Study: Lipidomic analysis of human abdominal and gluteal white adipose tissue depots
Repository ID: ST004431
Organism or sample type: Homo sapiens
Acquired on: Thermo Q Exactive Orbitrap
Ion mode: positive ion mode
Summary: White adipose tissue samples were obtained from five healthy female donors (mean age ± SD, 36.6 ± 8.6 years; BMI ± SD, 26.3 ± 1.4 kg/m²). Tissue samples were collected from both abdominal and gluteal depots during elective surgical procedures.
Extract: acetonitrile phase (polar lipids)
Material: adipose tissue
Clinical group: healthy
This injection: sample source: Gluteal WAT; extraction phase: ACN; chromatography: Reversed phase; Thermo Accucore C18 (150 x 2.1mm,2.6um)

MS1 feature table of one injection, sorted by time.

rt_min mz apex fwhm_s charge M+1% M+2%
17.11 453.1669 5.0e4 24 - - -
17.11 341.2691 5.0e4 32 - - -
17.16 698.6306 7.0e4 37 - - -
17.16 567.8939 5.4e4 27 - - -
17.16 356.3895 4.7e4 29 - - -
17.20 356.2896 5.0e4 38 - - -
17.25 538.5403 9.2e4 62 - - -
17.25 267.1585 5.0e4 32 - - -
17.29 445.6375 5.8e4 22 - - -
17.29 296.2311 5.6e4 29 - - -
17.29 687.2034 5.2e4 16 - - -
17.29 582.8642 5.0e4 11 - - -
17.34 439.1514 1.3e5 905 - - -
17.34 374.0640 6.1e4 32 - - -
17.34 494.8316 5.8e4 48 - - -
17.34 578.0410 5.6e4 22 - - -
17.34 280.2359 4.7e4 21 - - -
17.38 371.3278 6.4e4 70 - - -
17.43 478.1798 5.1e4 32 - - -
17.43 363.2943 4.7e4 24 - - -
17.47 743.6180 1.9e5 27 1 40 -
17.51 795.6496 2.5e5 19 1 50 -
17.51 738.6625 2.1e5 30 1 54 -
17.56 790.6940 2.9e5 35 1 58 21
17.56 717.6022 1.2e5 35 1 60 -
17.56 879.7476 6.8e4 72 - - -
17.56 683.6030 6.6e4 30 - - -
17.56 762.8216 5.0e4 27 - - -
17.56 326.2334 4.7e4 21 - - -
17.60 764.6781 2.7e5 32 1 56 20
17.60 769.6338 2.3e5 32 1 51 -
17.60 712.6467 1.7e5 30 1 47 -
17.60 818.7203 6.9e4 24 - - -
17.60 446.3490 5.2e4 19 - - -
17.60 251.1640 4.5e4 30 - - -
17.65 821.6651 2.1e5 32 1 55 -
17.65 907.7387 1.7e5 40 1 61 -
17.65 902.7839 1.7e5 40 - - -
17.65 541.4520 5.2e4 134 - - -
17.65 849.7759 4.8e4 32 - - -
17.69 853.7305 6.0e4 35 - - -
17.69 825.7749 5.0e4 22 - - -
17.74 928.7987 2.1e5 40 1 62 -
17.74 933.7538 2.0e5 40 1 55 -
17.74 876.7687 7.2e4 16 - - -
17.74 429.8444 4.5e4 24 - - -
17.79 842.7265 1.9e5 27 1 60 -
17.79 847.6816 1.7e5 27 1 53 -
17.79 885.6752 1.5e5 11 - - -
17.79 881.7231 1.4e5 19 1 62 -
17.79 287.2225 5.7e4 94 - - -
17.79 952.7995 5.4e4 22 - - -
17.79 356.3895 5.0e4 46 - - -
17.83 903.7888 1.1e5 40 - - -
17.83 526.3628 6.6e4 32 - - -
17.83 408.9200 6.4e4 274 - - -
17.83 616.0520 5.0e4 22 - - -
17.83 373.2958 5.0e4 40 - - -
17.87 1128.3193 4.4e5 11 1 105 110
17.87 868.7423 1.8e5 35 1 52 -
17.87 873.6966 1.5e5 32 1 50 -
17.92 578.0412 5.8e4 16 - - -
17.92 522.3859 5.8e4 35 - - -
17.92 396.9079 5.5e4 134 - - -
17.97 753.6812 6.5e4 24 - - -
17.97 359.2057 5.7e4 30 - - -
17.97 478.1795 5.3e4 24 - - -
17.97 837.7385 4.5e4 24 - - -
17.97 264.9291 4.2e4 24 - - -
18.01 899.7124 1.2e5 35 1 60 -
18.01 571.4296 6.8e4 91 - - -
18.01 575.8487 5.6e4 113 - - -
18.01 371.8858 5.4e4 45 - - -
18.01 283.2271 5.3e4 43 - - -
18.05 894.7559 1.5e5 37 1 61 -
18.05 475.3110 6.0e4 80 - - -
18.05 295.2125 5.5e4 13 - - -
18.10 251.1642 4.3e4 13 - - -
18.14 299.2225 6.7e4 222 - - -
18.19 726.6624 7.5e4 32 - - -
18.19 427.2466 4.5e4 19 - - -
18.23 752.6780 1.1e5 37 - - -
18.23 757.6337 1.0e5 37 - - -
18.23 588.5535 6.3e4 37 - - -
18.23 409.2726 4.8e4 19 - - -
18.28 578.0410 5.3e4 13 3 118 -
18.28 906.8277 5.2e4 53 - - -
18.32 778.6937 1.4e5 38 1 59 -
18.32 783.6499 1.1e5 35 1 58 -
18.32 532.4407 6.4e4 32 - - -
18.32 726.6257 4.9e4 38 - - -
18.36 809.6650 8.4e4 24 - - -
18.41 881.7630 8.2e4 94 - - -
18.41 804.7101 7.5e4 29 - - -
18.41 849.7740 5.6e4 24 - - -
18.41 365.2785 5.1e4 37 - - -
18.45 845.8007 6.0e4 30 - - -
18.50 306.2434 6.0e4 153 - - -
18.50 655.5722 5.1e4 22 - - -
18.50 325.2011 4.8e4 32 - - -
18.54 813.6396 1.2e5 30 - - -
18.54 880.7606 7.6e4 102 - - -
18.54 954.8135 6.7e4 32 - - -
18.54 460.9256 5.8e4 113 - - -
18.59 865.6702 2.0e5 32 1 72 -
18.59 959.7696 7.4e4 30 - - -
18.59 896.7985 5.3e4 11 - - -
18.63 766.6936 6.3e5 21 1 49 -
18.63 771.6490 5.1e5 24 1 51 16
18.63 930.8146 2.9e5 24 1 53 22
18.63 935.7695 2.7e5 30 1 65 -
18.63 920.7704 7.5e4 19 - - -
18.63 372.1671 5.7e4 231 - - -
18.63 961.7830 5.0e4 13 - - -
18.68 839.6542 1.9e5 27 1 67 -
18.68 925.7280 9.0e4 46 1 65 -
18.68 507.8607 6.5e4 150 - - -
18.68 687.2036 5.4e4 67 - - -
18.68 532.8833 5.3e4 27 - - -
18.68 541.4517 4.8e4 24 - - -
18.72 891.6860 1.6e5 35 1 67 -
18.72 814.6421 7.7e4 24 - - -
18.72 922.7725 7.7e4 32 1 66 -
18.77 909.7540 3.5e5 27 1 68 -
18.77 904.7983 3.4e5 27 1 69 -
18.77 740.6777 2.9e5 16 1 57 -
18.77 745.6331 2.5e5 16 1 53 -
18.77 855.7445 8.7e4 21 - - -
18.77 285.2987 6.1e4 45 - - -
18.77 837.7382 5.7e4 29 - - -
18.77 295.2126 5.5e4 72 - - -
18.77 688.5229 5.3e4 16 - - -
18.86 623.3054 6.9e4 628 - - -
18.86 371.1020 6.8e4 203 - - -
18.90 917.7017 1.7e5 21 1 58 -
18.90 269.1754 5.6e4 13 - - -
18.95 429.8445 5.5e4 21 - - -
18.95 588.5533 5.1e4 32 - - -
18.95 396.9077 4.9e4 32 - - -
18.95 575.8490 4.6e4 19 - - -
19.03 754.6932 1.5e5 40 1 51 -
19.03 759.6489 1.4e5 37 - - -
19.08 858.7569 1.2e5 35 - - -
19.12 811.6810 2.5e5 43 1 53 -
19.12 786.6678 1.2e5 40 - - -
19.12 863.7119 9.1e4 32 - - -
19.12 439.3160 6.6e4 80 - - -
19.12 570.4383 6.6e4 27 - - -
19.12 453.1670 6.0e4 48 - - -
19.12 371.3276 5.5e4 40 - - -
19.17 1144.3706 4.0e5 11 1 56 36
19.17 1142.3715 3.2e5 11 1 104 -
19.17 522.3863 6.4e4 16 - - -
19.17 855.8302 6.0e4 126 - - -
19.21 832.7411 2.3e5 37 1 52 -
19.21 837.6954 1.9e5 32 1 51 -
19.21 426.8430 5.5e4 37 - - -
19.26 251.1641 5.3e4 37 - - -
19.26 270.3162 4.9e4 16 - - -
19.30 884.7725 6.5e4 13 - - -
19.30 814.6904 5.3e4 21 - - -
19.30 289.1783 5.0e4 29 - - -
19.35 878.7453 7.0e4 279 - - -
19.35 859.7598 7.0e4 29 - - -
19.35 760.6522 6.0e4 11 - - -
19.39 780.7093 2.6e5 43 1 67 -
19.39 785.6647 2.5e5 37 - - -
19.39 306.2433 6.0e4 69 - - -
19.39 553.4611 5.9e4 53 - - -
19.39 696.5792 5.9e4 21 - - -
19.39 328.2571 5.7e4 61 - - -
19.43 922.7884 2.6e5 21 1 57 -
19.43 927.7431 2.1e5 24 1 63 -
19.43 943.7175 5.8e4 11 - - -
19.48 806.7252 2.9e5 43 1 58 -
19.48 950.8054 6.4e4 13 - - -
19.48 358.3685 5.9e4 88 - - -
19.48 906.7761 5.7e4 35 - - -
19.52 411.1200 7.7e4 747 - - -
19.52 296.2309 6.0e4 43 - - -
19.52 267.1587 6.0e4 131 - - -
19.52 362.2909 5.2e4 75 - - -
19.57 371.3276 6.3e4 19 - - -
19.57 408.2310 5.8e4 35 - - -
19.57 333.3352 5.1e4 16 - - -
19.57 955.7608 4.6e4 11 - - -
19.61 929.7457 8.9e4 24 - - -
19.61 615.4571 6.5e4 54 - - -
19.66 841.6694 4.9e5 24 1 56 20
19.66 446.3487 6.5e4 142 - - -
19.66 665.4622 6.5e4 78 - - -
19.66 758.5710 6.1e4 67 - - -
19.66 313.0978 5.9e4 13 - - -
19.66 372.1669 5.8e4 54 - - -
19.66 699.7976 5.2e4 21 - - -
19.70 728.6605 1.1e5 11 - - -
19.70 932.8294 9.3e4 27 - - -
19.70 937.7850 8.1e4 24 - - -
19.70 672.5266 6.4e4 54 - - -
19.70 271.1898 6.3e4 190 - - -
19.75 919.7167 5.5e5 19 1 76 30
19.75 926.8186 2.2e5 19 1 74 -
19.75 815.6552 1.9e5 16 1 55 -
19.75 683.6026 1.3e5 24 1 61 -
19.75 541.4516 6.2e4 46 - - -
19.79 461.3284 6.2e4 30 - - -
19.79 557.4464 5.8e4 48 - - -
19.79 365.2782 5.7e4 19 - - -
19.79 282.2797 5.2e4 16 - - -
19.84 659.4836 5.7e4 27 - - -
19.88 378.9014 9.7e4 839 - - -
19.88 298.2464 6.8e4 284 - - -
19.88 845.8015 6.4e4 70 - - -
19.93 773.6644 4.6e5 16 1 54 -
19.93 319.2250 5.3e4 51 - - -
19.93 479.1076 4.8e4 40 - - -
19.97 514.8769 8.2e4 736 - - -
19.97 464.8956 7.3e4 749 - - -
19.97 593.4432 6.0e4 43 - - -
20.02 328.2569 5.7e4 30 - - -
20.06 571.4295 6.9e4 48 - - -
20.06 457.2758 5.4e4 19 - - -
20.06 409.3730 4.6e4 21 - - -
20.06 280.2357 4.4e4 27 - - -
20.11 922.7879 1.6e5 13 - - -
20.11 927.7433 1.4e5 11 - - -
20.11 637.4696 5.8e4 35 - - -
20.15 834.7562 5.8e5 32 1 56 -
20.15 886.7886 2.8e5 16 1 62 -
20.15 891.7428 1.9e5 16 1 72 -
20.15 855.6865 8.2e4 21 - - -
20.15 567.8935 6.9e4 171 - - -
20.15 553.4610 6.0e4 37 - - -
20.20 839.7122 4.6e5 35 1 62 -
20.20 251.1641 6.4e4 48 - - -
20.24 570.4381 6.8e4 29 - - -
20.24 465.3625 5.7e4 27 - - -
20.24 582.8636 4.5e4 27 - - -
20.28 860.7721 5.2e5 32 1 61 -
20.28 737.5561 4.1e5 16 1 52 -
20.28 865.7274 4.1e5 19 1 57 -
20.28 813.6955 4.0e5 48 1 57 -
20.28 732.6009 2.2e5 13 1 51 -
20.28 289.1785 5.1e4 19 - - -
20.33 809.7434 2.9e5 43 - - -
20.33 343.1322 1.6e5 961 - - -
20.33 829.6693 6.8e4 19 - - -
20.33 774.2759 5.8e4 46 - - -
20.33 818.7826 5.0e4 16 - - -
20.37 855.8297 5.6e4 19 - - -
20.42 924.8035 3.8e5 19 1 73 -
20.42 929.7587 3.4e5 19 1 62 -
20.42 945.7332 7.9e4 11 - - -
20.42 427.2463 5.6e4 24 - - -
20.42 371.8855 4.7e4 21 - - -
20.46 415.1066 5.6e4 32 - - -
20.51 782.7243 3.7e5 19 1 55 -
20.51 903.7436 3.3e5 16 - - -
20.51 787.6785 3.1e5 21 1 55 -
20.55 808.7401 4.8e5 45 - - -
20.55 385.1791 1.2e5 959 - - -
20.55 369.4292 6.2e4 51 - - -
20.60 701.2558 6.8e4 75 - - -
20.64 340.9315 8.7e4 403 - - -
20.64 635.8809 6.8e4 51 - - -
20.64 358.8545 6.0e4 56 - - -
20.68 914.8177 1.7e5 11 - - -
20.68 973.7443 1.5e5 13 - - -
20.68 446.8890 1.1e5 871 - - -
20.68 816.5702 6.8e4 99 - - -
20.68 571.4287 6.2e4 22 - - -
20.68 295.2125 6.1e4 91 - - -
20.68 313.0975 6.0e4 35 - - -
20.68 337.2165 6.0e4 81 - - -
20.68 648.4640 5.8e4 142 - - -
20.73 465.3624 6.7e4 137 - - -
20.73 619.3532 6.7e4 41 - - -
20.73 390.3226 6.5e4 342 - - -
20.73 439.3155 6.5e4 30 - - -
20.73 396.9076 5.9e4 91 - - -
20.77 549.4882 7.6e4 19 - - -
20.77 341.2330 7.2e4 868 - - -
20.77 561.1109 6.8e4 701 - - -
20.77 855.8301 6.6e4 350 - - -
20.77 417.3015 6.5e4 24 - - -
20.77 429.8442 6.5e4 102 - - -
20.77 837.7372 6.4e4 29 - - -
20.77 325.2375 6.1e4 27 - - -
20.77 407.2831 6.0e4 21 - - -
20.82 926.8174 4.6e5 19 1 66 -
20.82 931.7732 2.8e5 22 1 67 -
20.82 904.8229 2.6e5 24 - - -
20.82 947.7295 2.0e5 16 1 60 -
20.82 838.8400 1.6e5 553 - - -
20.82 896.7983 8.1e4 121 - - -
20.82 593.5995 6.7e4 145 - - -
20.82 566.5712 6.7e4 86 - - -
20.82 460.2932 5.2e4 24 - - -
20.86 843.6848 5.7e5 14 1 53 -
20.86 769.5273 3.0e5 14 1 42 -
20.86 764.5733 1.7e5 14 - - -
20.86 541.4515 6.5e4 112 - - -
20.86 356.2890 6.0e4 59 - - -
20.86 251.1639 5.9e4 35 - - -
20.86 684.6130 5.9e4 19 - - -
20.86 402.8253 5.8e4 99 - - -
20.86 488.9567 5.7e4 70 - - -
20.91 425.1355 1.7e5 916 - - -
20.91 507.1393 8.1e4 812 - - -
20.96 730.5853 5.4e5 16 1 48 -
20.96 713.5580 1.9e5 14 - - -
20.96 575.8484 6.9e4 70 - - -
21.00 358.1513 7.1e4 806 - - -
21.00 326.2331 5.7e4 59 - - -
21.00 300.2175 5.5e4 16 - - -
21.05 888.8036 5.9e5 14 1 62 19
21.05 290.8672 5.8e4 54 - - -
21.05 356.3895 5.6e4 24 - - -
21.09 893.7597 4.3e5 16 1 63 -
21.09 817.6706 1.2e5 13 - - -
21.09 909.7324 6.9e4 11 - - -
21.09 570.4381 6.7e4 37 - - -
21.09 688.5228 5.6e4 22 - - -
21.09 446.3486 5.0e4 32 - - -
21.14 687.2033 5.9e4 40 - - -
21.18 426.2193 5.5e4 62 - - -
21.23 883.7177 1.2e5 11 - - -
21.27 371.8856 5.3e4 13 - - -
21.27 457.2763 4.9e4 24 - - -
21.32 575.1267 5.1e4 24 - - -
21.32 536.8041 4.9e4 19 - - -
21.32 504.3213 4.8e4 16 - - -
21.36 553.4610 7.2e4 48 - - -
21.36 488.9571 5.8e4 21 - - -
21.40 836.7718 5.1e5 27 1 61 17
21.40 841.7276 4.6e5 19 1 55 15
21.40 699.7985 5.4e4 27 - - -
21.40 470.3337 5.2e4 46 - - -
21.40 571.4301 5.1e4 16 - - -
21.40 432.9193 4.7e4 27 - - -
21.49 774.2763 5.8e4 21 - - -
21.54 373.2958 6.0e4 32 - - -
21.54 270.3161 4.9e4 21 - - -
21.54 296.2310 4.7e4 21 - - -
21.58 930.8489 5.5e5 13 1 59 22
21.58 975.7617 1.4e5 13 - - -
21.58 306.2433 5.8e4 136 - - -
21.58 362.2909 5.4e4 69 - - -
21.58 638.3101 5.3e4 21 - - -
21.63 928.8339 3.8e5 19 1 60 -
21.63 933.7898 2.5e5 16 1 78 -
21.63 916.8344 1.2e5 13 - - -
21.63 926.8189 8.9e4 11 - - -
21.63 427.2465 6.6e4 336 - - -
21.67 810.7551 4.3e5 19 1 53 -
21.67 815.7104 3.2e5 19 1 55 -
21.67 726.6254 6.2e4 112 - - -
21.67 274.2747 6.1e4 104 - - -
21.67 280.2357 5.6e4 21 - - -
21.67 415.1065 5.1e4 29 - - -
21.67 816.5707 5.0e4 51 - - -
21.67 532.4405 4.8e4 29 - - -
21.67 675.4152 4.8e4 13 - - -
21.67 369.2641 4.8e4 43 - - -
21.72 577.5201 1.4e5 32 - - -
21.72 787.8430 9.5e4 733 - - -
21.72 516.3923 7.5e4 1034 - - -
21.72 298.2463 7.0e4 548 - - -
21.72 684.6140 5.7e4 78 - - -
21.72 358.3685 5.6e4 83 - - -
21.76 905.8326 6.1e5 24 1 32 -
21.76 949.7453 2.2e5 13 1 56 -
21.76 603.5362 7.0e4 16 - - -
21.76 313.0978 6.0e4 48 - - -
21.76 356.2891 5.0e4 40 - - -
21.80 593.4435 7.6e4 56 - - -
21.80 699.5978 6.6e4 269 - - -
21.80 833.2428 5.8e4 24 - - -
21.80 341.2688 5.6e4 24 - - -
21.80 746.5655 5.2e4 27 - - -
21.85 837.7379 6.2e4 67 - - -
21.85 261.0930 5.8e4 115 - - -
21.89 363.1723 6.5e4 51 - - -
21.89 272.2226 4.9e4 43 - - -
21.94 890.8187 2.9e5 24 1 70 -
21.94 895.7750 1.9e5 13 - - -
21.94 461.3286 6.1e4 56 - - -
21.98 871.7164 4.2e5 13 1 63 -
21.98 894.8102 6.6e4 107 - - -
21.98 637.4697 4.9e4 27 - - -
22.03 916.8353 6.5e4 11 - - -
22.03 270.3163 5.7e4 306 - - -
22.07 522.3860 6.9e4 126 - - -
22.12 864.8041 1.7e5 43 1 63 -
22.12 280.2359 4.7e4 13 - - -
22.16 869.7589 1.5e5 37 - - -
22.16 493.1234 1.2e5 858 - - -
22.16 497.8322 5.3e4 59 - - -
22.16 267.2325 5.2e4 51 - - -
22.21 845.7017 1.1e5 13 - - -
